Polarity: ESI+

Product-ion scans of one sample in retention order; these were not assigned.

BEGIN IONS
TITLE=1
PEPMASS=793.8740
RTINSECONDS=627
133.0877 10
233.1697 9
249.1670 10
389.2799 21
459.9823 10
492.2409 10
569.8751 10
645.4390 10
670.9484 9
766.5146 13
774.1993 32
774.5283 14
774.8701 13
789.5411 23
789.8772 49
790.0418 9
790.2055 44
791.0565 13
791.5630 11
791.8885 12
792.2656 10
793.8727 100
END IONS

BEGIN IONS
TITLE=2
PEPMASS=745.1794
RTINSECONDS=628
117.0906 4
215.1551 2
247.8350 1
267.1773 2
273.1880 2
306.2072 2
437.2867 2
447.3024 3
641.4280 2
721.1826 2
722.6371 2
725.8361 2
726.1707 2
737.5049 2
741.1801 3
741.8284 2
742.5036 2
742.8485 2
743.1893 3
743.3688 2
743.5174 6
745.1772 100
END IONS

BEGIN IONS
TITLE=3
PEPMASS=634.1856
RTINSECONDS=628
99.0792 25
217.1074 26
242.1382 26
244.1712 23
248.1847 27
296.8681 26
306.9853 23
331.1850 22
487.8201 44
488.3060 27
525.3289 23
550.5716 25
582.4152 25
630.4185 41
630.4567 46
630.9588 100
631.2738 39
631.3725 26
631.4427 54
631.9532 55
632.0624 26
632.4487 23
END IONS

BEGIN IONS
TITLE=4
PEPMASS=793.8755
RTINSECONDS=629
99.0774 4
174.9901 4
294.7083 4
319.2337 4
447.2949 5
473.2225 5
689.6747 4
711.5433 4
744.8491 6
759.5208 10
774.1815 4
774.5369 13
789.5446 8
789.8802 14
790.2190 4
791.2186 5
791.4769 6
791.5350 9
791.8837 5
792.0560 8
792.2294 8
793.8754 100
END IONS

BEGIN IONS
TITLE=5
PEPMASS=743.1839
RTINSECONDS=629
115.0729 23
117.0902 25
166.1293 28
214.1609 21
233.1820 32
273.1992 29
305.8680 31
387.2403 21
389.2546 21
409.7514 25
438.8685 26
505.3336 22
735.4817 25
738.5170 28
740.0018 42
740.1760 100
740.2275 22
740.5139 82
740.8345 53
741.0245 22
741.1624 24
741.5270 27
END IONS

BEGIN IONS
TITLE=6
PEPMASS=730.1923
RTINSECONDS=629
115.0737 16
117.0905 23
195.8066 12
228.8207 12
231.0632 14
257.2285 11
266.2831 11
295.1955 11
351.7361 13
563.3700 11
669.9858 11
670.6743 12
677.0377 13
685.4129 12
685.4573 22
726.1449 27
726.5033 100
726.8429 33
727.0179 25
727.1638 24
727.2130 13
727.4990 21
END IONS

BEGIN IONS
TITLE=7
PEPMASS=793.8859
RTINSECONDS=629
157.1208 4
291.2211 3
302.7594 3
306.1976 5
307.2081 4
438.9827 3
634.4625 4
686.4716 4
691.4935 4
735.8264 5
745.1683 4
745.5041 4
774.1711 3
774.5298 4
774.8652 6
789.5102 3
789.8840 7
790.5627 6
791.0491 3
791.8857 5
792.2303 5
793.8792 100
END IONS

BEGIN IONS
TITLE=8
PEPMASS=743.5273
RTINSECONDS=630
117.0883 51
233.1737 36
235.1677 31
244.1649 34
247.8309 57
325.2240 41
447.2846 28
496.3320 51
554.8725 41
647.2283 32
680.4647 31
692.1586 29
738.5020 38
739.5234 36
740.1572 31
740.2275 37
740.4565 43
740.5031 58
740.8437 100
741.1785 40
741.5059 30
743.5355 78
END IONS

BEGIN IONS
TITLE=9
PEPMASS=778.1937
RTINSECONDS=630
505.3344 5
560.8754 4
726.1688 4
759.5247 11
759.8531 15
760.2037 5
774.1953 65
774.5305 100
774.8643 99
775.2030 31
775.2885 5
775.5375 30
775.8751 7
776.0396 7
776.5193 5
778.2010 24
END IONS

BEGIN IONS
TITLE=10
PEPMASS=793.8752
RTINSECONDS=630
175.1281 5
295.8545 3
315.1958 3
351.2207 3
412.2368 3
433.2937 3
605.3850 3
623.4482 3
671.4360 4
744.5182 3
745.1564 4
770.5997 4
774.2038 3
774.5280 9
789.5822 4
789.8716 5
790.2188 4
790.5501 10
791.5375 8
791.8955 9
792.2202 9
793.8749 100
END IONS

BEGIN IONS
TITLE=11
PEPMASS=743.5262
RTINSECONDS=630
115.0750 42
122.9351 32
173.0819 32
215.1461 41
233.1736 41
305.8728 45
351.7145 33
363.9206 41
389.2491 42
438.2846 39
463.8138 35
496.3354 35
505.3330 50
679.4474 33
737.5065 44
740.0121 68
740.1696 74
740.2471 35
740.5029 100
740.8401 97
741.1693 77
743.5213 85
END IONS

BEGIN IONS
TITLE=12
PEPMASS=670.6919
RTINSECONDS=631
123.0423 15
139.0768 9
199.1375 8
211.1469 9
218.9496 9
221.1118 9
237.1113 10
243.8239 9
286.6884 12
296.8667 11
408.2719 10
413.2147 8
417.0936 8
439.2794 9
441.0216 10
516.6541 10
547.3469 8
633.8679 11
656.4136 10
666.9528 9
669.1258 9
670.6963 100
END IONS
